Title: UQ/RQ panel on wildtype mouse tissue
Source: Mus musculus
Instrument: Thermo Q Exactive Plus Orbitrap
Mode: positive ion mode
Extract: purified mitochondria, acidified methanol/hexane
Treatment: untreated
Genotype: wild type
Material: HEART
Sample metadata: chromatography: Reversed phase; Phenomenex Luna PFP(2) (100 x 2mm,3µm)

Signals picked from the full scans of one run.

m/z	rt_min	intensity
971.730	4.79	2.7e4
757.269	4.79	2.7e4
713.619	4.79	2.7e4
970.759	4.79	2.6e4
957.720	4.79	2.5e4
652.616	4.79	2.4e4
945.718	4.79	2.3e4
854.733	4.79	2.2e4
759.576	4.79	2.2e4
804.705	4.79	2.2e4
959.737	4.79	2.1e4
661.210	4.79	1.9e4
936.788	4.80	7.0e4
909.712	4.80	5.9e4
915.726	4.80	4.8e4
770.655	4.80	4.6e4
841.698	4.80	4.6e4
722.657	4.80	4.6e4
870.717	4.80	4.2e4
625.480	4.80	4.1e4
840.703	4.80	4.0e4
857.694	4.80	3.9e4
698.602	4.80	3.9e4
778.700	4.80	3.6e4
901.725	4.80	3.4e4
801.633	4.80	3.3e4
851.589	4.80	3.3e4
868.727	4.80	3.3e4
912.725	4.80	3.3e4
724.636	4.80	3.3e4
816.667	4.80	3.2e4
695.193	4.80	3.1e4
940.757	4.80	3.1e4
689.520	4.80	3.1e4
904.746	4.80	3.0e4
986.768	4.80	2.9e4
966.749	4.80	2.8e4
879.769	4.80	2.8e4
660.204	4.80	2.6e4
768.654	4.80	2.5e4
876.777	4.80	1.9e4
639.582	4.80	1.8e4
802.647	4.80	1.7e4
837.729	4.80	1.6e4
941.737	4.81	6.4e4
624.606	4.81	6.2e4
910.742	4.81	5.7e4
930.730	4.81	5.1e4
962.805	4.81	5.1e4
884.718	4.81	5.0e4
730.577	4.81	4.3e4
809.599	4.81	4.2e4
919.729	4.81	3.8e4
650.615	4.81	3.7e4
953.751	4.81	3.5e4
938.760	4.81	3.3e4
974.749	4.81	3.3e4
847.635	4.81	3.3e4
801.621	4.81	3.1e4
626.584	4.81	2.9e4
769.658	4.81	2.7e4
898.748	4.81	2.7e4
747.570	4.81	2.7e4
875.748	4.81	2.6e4
715.627	4.81	2.6e4
931.226	4.81	2.3e4
688.621	4.81	1.8e4
685.231	4.82	6.3e4
830.329	4.82	4.5e4
667.648	4.82	4.0e4
703.544	4.82	3.8e4
799.674	4.82	3.6e4
774.679	4.82	3.5e4
881.750	4.82	3.3e4
658.500	4.82	3.1e4
719.541	4.82	3.0e4
956.732	4.82	2.9e4
685.568	4.82	2.1e4
605.413	4.82	2.0e4
903.703	4.82	2.0e4
753.274	4.82	1.6e4
817.610	4.82	1.6e4
648.201	4.82	1.6e4
848.737	4.83	5.8e4
811.629	4.83	5.3e4
712.196	4.83	4.2e4
744.596	4.83	3.9e4
740.645	4.83	3.7e4
704.518	4.83	2.6e4
786.617	4.83	2.5e4
831.332	4.83	2.4e4
730.238	4.83	2.0e4
988.760	4.83	1.9e4
731.232	4.83	1.7e4
630.624	4.84	6.9e4
627.487	4.84	6.2e4
642.595	4.84	5.5e4
858.677	4.84	4.8e4
700.544	4.84	4.2e4
885.716	4.84	3.9e4
632.633	4.84	3.6e4
879.583	4.84	3.2e4
771.647	4.84	3.1e4
894.717	4.84	2.8e4
749.543	4.84	2.2e4
814.349	4.84	1.9e4
619.533	4.84	1.7e4
615.580	4.85	7.5e4
886.706	4.85	7.1e4
614.575	4.85	6.6e4
672.627	4.85	5.8e4
908.715	4.85	3.7e4
651.545	4.85	1.7e4
738.533	4.86	5.0e4
636.626	4.86	5.0e4
892.675	4.86	3.9e4
660.493	4.86	3.5e4
782.664	4.86	3.4e4
760.566	4.86	3.3e4
708.635	4.86	3.3e4
705.170	4.86	3.0e4
743.608	4.86	2.8e4
641.600	4.86	2.7e4
764.687	4.86	2.4e4
887.203	4.86	2.2e4
657.590	4.86	2.1e4
724.519	4.86	2.0e4
842.683	4.88	6.2e4
954.734	4.88	3.3e4
815.647	4.88	3.1e4
659.473	4.88	3.1e4
735.550	4.88	2.9e4
754.655	4.88	2.8e4
816.649	4.88	2.8e4
904.710	4.88	2.1e4
865.183	4.88	1.9e4
864.651	4.89	3.1e4
713.624	4.89	2.8e4
712.616	4.89	2.8e4
606.592	4.90	3.5e4
717.549	4.90	2.7e4
744.586	4.90	2.6e4
645.498	4.90	2.2e4
856.704	4.90	1.9e4
964.813	4.91	4.6e4
843.685	4.91	4.2e4
762.698	4.91	3.8e4
688.515	4.91	3.5e4
774.592	4.91	3.5e4
763.690	4.91	2.3e4
820.669	4.92	5.8e4
768.644	4.92	4.1e4
799.600	4.92	3.5e4
669.418	4.92	3.3e4
648.629	4.92	2.7e4
730.561	4.92	2.6e4
843.177	4.92	2.2e4
936.746	4.92	2.2e4
619.431	4.92	1.6e4
767.531	4.92	1.6e4
629.606	4.93	4.0e4
773.594	4.93	2.4e4
649.433	4.93	1.8e4
713.635	4.94	3.1e4
696.642	4.94	3.0e4
615.495	4.94	2.7e4
645.492	4.94	2.3e4
748.688	4.94	2.0e4
821.164	4.94	1.8e4
686.642	4.95	6.6e4
937.745	4.95	5.0e4
742.632	4.95	3.5e4
728.612	4.95	3.3e4
774.256	4.95	3.2e4
922.761	4.95	3.1e4
769.659	4.95	3.0e4
810.539	4.95	2.8e4
747.569	4.95	2.5e4
759.592	4.95	2.4e4
830.673	4.95	2.3e4
951.710	4.95	2.1e4
809.606	4.95	2.0e4
846.650	4.95	2.0e4
676.624	4.95	2.0e4
806.723	4.95	1.9e4
897.748	4.96	5.0e4
906.791	4.96	4.2e4
927.739	4.96	3.5e4
932.800	4.96	3.2e4
611.354	4.96	2.8e4
953.761	4.96	2.6e4
768.119	4.96	2.3e4
733.545	4.96	2.3e4
876.671	4.96	2.1e4
907.782	4.96	2.0e4
985.771	4.96	1.9e4
799.150	4.96	1.6e4
718.666	4.97	5.1e4
871.741	4.97	4.5e4
777.573	4.97	3.7e4
